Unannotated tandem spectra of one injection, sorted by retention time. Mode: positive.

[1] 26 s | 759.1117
mz|RelativeIntensity %
622.0295|100
121.0656|36
138.0907|17
623.0289|14
122.0686|3
540.0128|3
204.0876|3
138.0542|2

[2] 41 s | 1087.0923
mz|RelativeIntensity %
922.0100|100
923.0100|18
166.0876|14
204.0877|14
168.0654|13
138.0544|8
366.1389|7
274.0953|6
924.0198|5

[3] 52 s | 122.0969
mz|RelativeIntensity %
105.0705|100
103.0541|52
77.0396|28
79.0557|25
106.0730|16
105.0464|10
95.0495|8
104.0580|4

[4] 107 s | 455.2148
mz|RelativeIntensity %
223.0722|100
195.0767|60
294.1460|11
116.0697|11
166.0521|9
322.1409|8
196.0852|8
224.0736|6
232.1442|5
295.1484|4
358.2018|4

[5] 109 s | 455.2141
mz|RelativeIntensity %
223.0723|100
195.0769|72
116.0700|19
196.0773|13
322.1419|12
224.0750|11
294.1479|11
213.0901|10
232.1448|9
276.1278|5
166.0476|5
358.1961|4
86.0605|4

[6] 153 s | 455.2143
mz|RelativeIntensity %
223.0722|100
195.0773|72
224.0750|14
116.0702|12
294.1452|8
196.0814|7
322.1378|7
122.0618|5
161.0719|5
232.1462|4
166.0518|3
179.0791|3
70.0659|3
155.0824|2
120.0461|2
149.0729|2
225.0802|2

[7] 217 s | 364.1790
mz|RelativeIntensity %
285.0763|100
270.0516|22
286.0802|22
193.1598|11
137.0440|8
126.0239|7
229.0871|6
242.0589|6
120.0805|6
177.1278|5
181.0522|4
225.0557|4
221.1542|4
271.0562|4
166.0921|4
95.0851|3
123.0821|3
147.1130|3
163.0791|2
110.0713|2
116.0693|2
194.1639|2
195.1404|2

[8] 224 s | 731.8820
mz|RelativeIntensity %
120.0803|100
267.1495|99
295.1454|84
424.1879|73
357.2153|55
469.2424|43
296.1517|26
268.1553|23
277.1189|21
226.1220|21
215.1390|21
355.1979|18
425.1887|17
570.2426|17
570.2902|16
326.1706|16
537.2712|15
243.1375|14
340.1881|14
452.2180|12
599.3506|12
525.2421|11
638.3157|11
509.2826|10
197.1291|10
358.2193|10
240.1363|10
552.2785|10

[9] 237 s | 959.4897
mz|RelativeIntensity %
430.2301|100
431.2313|22
295.1402|14
543.3115|13
313.1514|12
246.1447|11
375.2042|10
216.0998|9
229.1168|9
333.1779|8
413.2096|7
262.1186|7
228.1341|7
234.1232|5
101.0719|5
412.2199|5
758.4117|5
86.0962|4
432.2363|3
316.1531|3
185.0896|3
714.3432|3
671.3680|3
202.1161|3
785.3816|3
601.2567|2
544.3078|2
315.1577|2

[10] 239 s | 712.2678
mz|RelativeIntensity %
712.2678|100
550.2157|52
551.2196|17
568.2256|8
534.2496|7
552.2147|4
409.2346|4
535.2565|2
569.2279|2
532.2084|2
696.3046|2
148.0031|1
553.2198|1
498.2343|1
570.2238|1

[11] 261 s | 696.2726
mz|RelativeIntensity %
696.2723|100
534.2214|23
535.2248|6
518.2554|5
536.2230|2
680.3115|2
497.0860|2
516.2081|1
423.0831|1
148.0036|1
519.2587|1
500.2411|1
576.2274|1
550.1957|1
127.0390|1
109.0294|1
501.2418|1
681.3058|1
446.2260|1
537.2210|1
462.2681|1
517.2155|1
555.2916|1

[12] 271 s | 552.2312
mz|RelativeIntensity %
536.2354|100
537.2426|27
518.2256|20
500.2156|14
126.0220|6
519.2296|5
538.2395|5
148.0065|3
534.1993|3
501.2157|3
516.1918|3
500.1710|2
337.2575|2
211.1480|2
413.2719|2
484.2409|2

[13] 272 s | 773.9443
mz|RelativeIntensity %
462.2681|100
463.2717|31
480.2782|26
337.2535|26
498.2895|13
464.2694|9
481.2817|8
338.2567|8
319.2439|6
516.2994|4
499.2924|4
227.1444|3
126.0224|3
208.0648|3
482.2787|2
465.2678|2

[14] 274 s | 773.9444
mz|RelativeIntensity %
462.2685|100
463.2715|28
480.2784|27
337.2541|26
498.2895|11
464.2709|9
481.2823|9
338.2577|7
319.2436|6
126.0227|4
227.1440|4
516.2999|4
499.2933|3
208.0645|3
482.2814|3
465.2718|2

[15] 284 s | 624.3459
mz|RelativeIntensity %
622.0286|100
540.0062|11
477.9897|4
558.0143|4
393.9715|3
475.9970|2

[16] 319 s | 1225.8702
mz|RelativeIntensity %
373.2750|100
355.2647|59
374.2786|26
817.5824|22
356.2681|16
818.5866|12
391.2851|7
799.5731|7
375.2813|4
800.5754|4
819.5891|3
781.5634|2
357.2718|2

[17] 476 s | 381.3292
mz|RelativeIntensity %
381.3303|100
129.0487|36
363.3198|20
111.0373|15
127.0333|14
365.2990|10
145.0457|9
131.0265|8
113.0165|7
364.3298|6
347.2919|5
80.9466|5

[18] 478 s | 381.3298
mz|RelativeIntensity %
381.3316|100
129.0482|23
145.0415|16
111.0391|11
127.0334|7
347.2859|7
364.3203|5
363.3145|5
366.3073|5
365.3060|4
167.0664|3
130.0482|3

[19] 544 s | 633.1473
mz|RelativeIntensity %
633.1498|100
357.0666|5
355.0711|5
358.0794|3
361.0233|3
223.0614|3
356.0634|3
137.0600|3
226.9567|3
373.0983|2
309.1333|2
287.0030|2
360.0305|2
80.9475|2
251.0947|2

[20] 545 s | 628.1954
mz|RelativeIntensity %
355.0703|100
299.0634|44
223.0642|40
356.0726|34
285.0103|30
225.0448|25
359.0271|24
357.0689|23
371.1013|20
281.0530|19
266.9998|16
224.0653|16
341.0180|12
300.0584|12
625.3941|10
372.1045|9
286.0115|9
297.0815|9
360.0253|9
73.0472|8
167.0542|7
282.0558|7
303.0212|7
429.0902|7
342.0112|6
149.0560|6
267.9999|5
287.0186|5

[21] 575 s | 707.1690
mz|RelativeIntensity %
707.1690|100
357.0671|5
356.0728|3
360.0317|1
355.0740|1
431.0888|1
299.0574|1
341.0222|1
373.0988|1
149.0457|1
268.9982|1
361.0279|1
372.1088|1
285.0125|1
209.0840|1
359.0264|1
300.0745|1
358.0677|1
705.3636|1
371.0991|1
223.0624|1
375.0806|1
359.0639|1
237.0775|1
447.1235|1
151.0413|1
158.9705|1
295.1528|1

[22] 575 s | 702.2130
mz|RelativeIntensity %
355.0722|100
356.0717|35
223.0652|32
429.0907|31
299.0584|30
285.0095|29
357.0689|29
371.1056|24
225.0448|22
359.0277|22
341.0195|18
281.0514|18
224.0669|15
360.0261|15
149.0468|13
300.0668|12
342.0219|12
446.1238|10
282.0520|10
193.0858|7
267.0031|7
286.0102|7
372.1010|7
430.0916|7
431.0900|7
158.9607|6
297.0847|6
287.0090|6

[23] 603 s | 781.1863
mz|RelativeIntensity %
781.1859|100
355.0702|7
357.0668|7
356.0703|5
299.0656|3
285.0116|2
371.0974|2
431.0847|2
223.0658|2
359.0268|2
429.0865|2
373.0970|2
372.1093|1
301.0655|1
197.0787|1
343.0195|1
358.0680|1
360.0263|1
267.0007|1
216.9216|1
430.0863|1
282.0524|1
297.0867|1
149.0457|1
300.0604|1
341.0173|1
361.0307|1
432.0869|1

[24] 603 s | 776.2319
mz|RelativeIntensity %
355.0704|100
299.0618|39
356.0714|34
359.0313|31
285.0116|25
371.1008|24
223.0642|22
429.0892|19
297.0834|17
357.0695|16
445.1196|15
360.0327|15
281.0505|14
225.0456|12
430.0909|11
342.0152|9
300.0615|9
341.0213|8
224.0641|8
372.1033|7
167.0562|6
361.0250|6
282.0512|6
73.0494|5
286.0107|5
373.0937|5
446.1218|5
149.0435|5

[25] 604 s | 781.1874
mz|RelativeIntensity %
781.1877|100
357.0690|7
779.5281|6
356.0749|6
355.0683|6
374.0993|5
342.0263|5
360.0232|5
123.0422|4
299.0615|4
300.0604|3
237.1121|3
301.0588|3
223.0597|3
358.0708|3
225.0464|3
359.0317|3
373.0983|3
267.0039|2
147.0679|2
197.0785|2
216.9321|2
293.1385|2
401.1796|2
121.0612|2
285.0070|2
349.1632|2
361.0233|2

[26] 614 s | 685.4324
mz|RelativeIntensity %
685.4337|100
123.0422|12
193.0871|9
683.3333|8
683.4283|8
569.3838|8
281.1390|7
211.0930|7
233.0271|6
337.1634|6
246.0853|6
255.1243|6
267.1250|6
237.1095|6
367.1732|5
623.3953|5
295.1517|5
197.0777|5
323.1477|5

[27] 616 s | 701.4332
mz|RelativeIntensity %
701.4310|100
698.4864|19
698.9880|11
123.0417|8
197.0799|7
137.0574|6
311.1448|6
699.4698|6
237.1123|6
195.1032|5
209.0792|5
253.1056|5

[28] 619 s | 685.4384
mz|RelativeIntensity %
685.4342|100
123.0413|9
237.1112|7
195.0989|7
353.1568|6
683.4100|6
251.1272|6
181.0856|6
137.0573|6
239.0919|5
221.1137|5
251.0943|5
253.1503|5
293.1713|5
337.1683|5
381.1910|4
211.0907|4

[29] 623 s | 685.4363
mz|RelativeIntensity %
685.4322|100
683.4715|15
193.0818|7
209.0794|7
281.1368|7
683.5473|6
195.0996|6
181.0862|6
239.1257|5
137.0555|5
311.1608|5
123.0428|5
189.0184|4
381.1960|4
253.1429|4
197.0822|4
255.1219|4
383.1823|4

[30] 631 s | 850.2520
mz|RelativeIntensity %
355.0712|100
371.1003|42
356.0693|31
223.0663|28
359.0342|26
429.0901|22
285.0092|22
357.0696|21
281.0501|20
299.0614|20
415.0376|15
372.1027|11
147.0654|11
341.0233|11
445.1164|10
430.0899|10
224.0637|9
297.0816|9
360.0272|9
300.0625|9
149.0448|8
282.0561|8
446.1345|7
447.1168|7
355.0290|7
225.0526|7
181.0857|6
221.0873|6

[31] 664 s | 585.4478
mz|RelativeIntensity %
585.4498|100
582.3630|8
583.3377|7
529.3859|7
158.9637|5
123.0435|5
235.1301|5
295.1171|4
405.1507|4
195.0994|4
103.0133|3
583.2564|3
237.1075|3
223.0959|3
530.4072|3
339.1378|3
163.0726|3

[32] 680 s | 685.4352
mz|RelativeIntensity %
685.4347|100
685.2735|1

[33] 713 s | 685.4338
mz|RelativeIntensity %
685.4353|100
226.9537|5
123.0423|4
197.0779|4
683.4418|3
237.1076|3
193.0858|3
137.0609|2
683.3983|2
683.3341|2
299.1408|2
209.0811|2
207.1023|2
311.1446|2
295.1518|2
181.0844|2
179.0686|2
218.9203|2

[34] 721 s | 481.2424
mz|RelativeIntensity %
479.2573|100
237.1081|39
123.0416|36
179.1043|29
90.9777|28
295.1518|27
158.9660|26
293.1326|25
221.1148|24
165.0546|22
209.0815|21
162.9984|21
423.2346|20
283.1178|20
192.0733|19
407.2058|19
137.0585|17
216.9209|17
251.1246|16
176.0851|16
277.1052|16
226.9518|15
193.0852|15
309.1666|15

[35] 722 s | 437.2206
mz|RelativeIntensity %
435.2199|100
90.9784|36
179.0686|35
237.1071|27
107.9676|25
235.1315|23
231.0579|19
132.9866|18
249.1116|18
221.1141|18
253.1033|18
193.0817|17
209.0777|17
307.1508|17
230.9885|16
195.0599|15
305.1647|15
137.0582|15
255.9215|14
277.1371|14
295.1165|14
177.0871|14
164.0825|13

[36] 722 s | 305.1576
mz|RelativeIntensity %
305.1576|100
303.1462|16
167.9932|12
170.0287|7
249.1099|6

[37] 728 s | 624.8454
mz|RelativeIntensity %
622.0276|100
226.9519|28
216.9236|26
623.0272|16
540.0065|14
158.9639|12
90.9769|7
477.9924|6
218.9208|5
352.8979|5
558.0102|3
393.9712|3
475.9958|3
200.9543|2
455.9877|2
331.9512|2

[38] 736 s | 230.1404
mz|RelativeIntensity %
230.1388|100
124.0885|66
107.0606|40
149.0841|24
148.0901|22
189.1125|14
84.9599|14
128.9493|12
127.8853|8
74.9542|7
118.9494|7
145.9454|7
141.9603|7
131.9309|7
72.9363|7
116.9505|6
117.9346|6
149.9409|6
192.9090|6
150.0834|6
145.9208|6
156.8871|6
203.9413|6
135.9474|5
137.9641|5
90.9036|5
97.9385|5
97.9703|5

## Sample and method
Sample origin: Acinonyx jubatus
MS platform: maXis
Study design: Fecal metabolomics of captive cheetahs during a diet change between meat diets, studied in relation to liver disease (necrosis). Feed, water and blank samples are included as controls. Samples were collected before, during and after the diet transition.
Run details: material: feces; health: healthy; treatment: original diet (Special Beef); method: C18 positive ESI maXis
Title: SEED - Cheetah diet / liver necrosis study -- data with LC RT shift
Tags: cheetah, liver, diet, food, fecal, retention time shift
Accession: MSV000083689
